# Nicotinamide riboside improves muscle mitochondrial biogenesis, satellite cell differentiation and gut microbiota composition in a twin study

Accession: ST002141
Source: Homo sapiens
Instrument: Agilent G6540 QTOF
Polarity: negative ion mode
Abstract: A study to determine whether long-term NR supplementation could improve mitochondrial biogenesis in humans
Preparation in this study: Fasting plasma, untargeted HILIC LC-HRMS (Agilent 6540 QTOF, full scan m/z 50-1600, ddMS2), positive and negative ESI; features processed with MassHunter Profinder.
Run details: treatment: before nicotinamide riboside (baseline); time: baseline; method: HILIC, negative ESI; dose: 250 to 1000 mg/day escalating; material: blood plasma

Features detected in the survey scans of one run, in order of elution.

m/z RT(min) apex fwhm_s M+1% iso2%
230.991 11.73 1.1e3 7 - -
348.993 11.73 1.1e3 39 - -
795.009 11.73 9.3e2 6 - -
835.006 11.73 9.0e2 44 - -
845.010 11.73 8.5e2 5 - -
907.014 11.73 8.2e2 23 - -
857.006 11.73 8.2e2 16 - -
304.993 11.73 8.1e2 9 - -
643.002 11.74 1.2e3 24 - -
498.997 11.74 1.1e3 12 - -
735.002 11.74 1.1e3 37 - -
755.010 11.74 9.5e2 6 - -
763.002 11.74 9.5e2 10 - -
777.005 11.74 9.2e2 9 - -
897.007 11.74 8.7e2 14 - -
887.010 11.74 8.4e2 20 - -
540.996 11.75 1.3e3 22 - -
504.997 11.75 1.3e3 7 - -
743.009 11.75 1.2e3 5 - -
228.993 11.75 1.1e3 5 - -
759.008 11.75 9.8e2 7 - -
741.002 11.75 9.0e2 6 - -
260.996 11.75 8.7e2 22 - -
945.002 11.75 8.4e2 26 - -
684.999 11.76 1.2e3 58 - -
727.001 11.76 1.1e3 28 - -
598.994 11.76 1.1e3 4 - -
831.004 11.76 9.7e2 20 - -
680.996 11.76 9.3e2 7 - -
672.996 11.76 8.3e2 6 - -
677.000 11.77 1.3e3 45 - -
412.997 11.77 1.2e3 9 - -
478.993 11.77 1.1e3 9 - -
360.991 11.77 1.0e3 4 - -
212.996 11.77 8.7e2 7 - -
1035.001 11.77 8.7e2 43 - -
833.001 11.77 8.7e2 12 - -
677.006 11.78 1.2e3 4 - -
454.992 11.78 1.1e3 7 - -
941.009 11.78 9.4e2 22 - -
398.996 11.78 9.1e2 6 - -
292.986 11.78 8.9e2 3 - -
594.997 11.79 1.2e3 29 - -
448.997 11.79 1.2e3 29 - -
256.985 11.79 1.1e3 7 - -
775.000 11.79 1.1e3 13 - -
670.994 11.79 9.1e2 2 - -
288.993 11.79 9.0e2 7 - -
388.999 11.80 1.2e3 6 - -
280.985 11.80 1.2e3 3 - -
744.999 11.80 1.2e3 28 - -
542.994 11.80 1.1e3 21 - -
258.998 11.80 1.0e3 6 - -
281.003 11.80 8.4e2 6 - -
931.008 11.80 8.1e2 13 - -
873.008 11.81 1.0e3 38 - -
246.983 11.81 1.0e3 6 - -
723.003 11.81 9.9e2 15 - -
310.993 11.81 9.8e2 18 - -
362.994 11.81 9.3e2 6 - -
262.991 11.81 8.7e2 4 - -
740.996 11.81 8.6e2 11 - -
342.992 11.83 1.2e3 21 - -
252.992 11.83 9.3e2 18 - -
845.001 11.83 9.0e2 7 - -
402.995 11.84 1.2e3 12 - -
460.998 11.84 1.0e3 11 - -
176.998 11.84 9.3e2 21 - -
792.997 11.84 9.1e2 5 - -
610.999 11.85 1.3e3 17 - -
609.000 11.85 1.2e3 32 - -
552.997 11.85 1.2e3 22 - -
566.996 11.85 1.0e3 4 - -
711.007 11.85 1.0e3 13 - -
819.005 11.85 9.7e2 34 - -
911.007 11.85 9.0e2 35 - -
939.002 11.85 8.6e2 4 - -
384.994 11.86 1.3e3 10 - -
505.002 11.86 1.1e3 7 - -
863.002 11.86 9.1e2 21 - -
246.996 11.86 8.6e2 6 - -
364.990 11.87 1.1e3 9 - -
849.007 11.87 9.8e2 17 - -
330.995 11.87 9.5e2 4 - -
671.004 11.87 8.9e2 4 - -
971.008 11.87 8.4e2 39 - -
420.994 11.88 1.2e3 4 - -
707.003 11.88 1.2e3 39 - -
360.997 11.88 1.1e3 10 - -
510.992 11.88 1.1e3 7 - -
653.001 11.88 1.1e3 16 - -
720.995 11.88 9.8e2 12 - -
777.009 11.88 9.5e2 6 - -
987.007 11.88 8.0e2 21 - -
366.995 11.89 1.2e3 33 - -
437.001 11.89 1.1e3 13 - -
474.997 11.89 1.1e3 17 - -
721.005 11.89 9.9e2 38 - -
775.011 11.89 9.9e2 8 - -
888.997 11.89 8.4e2 10 - -
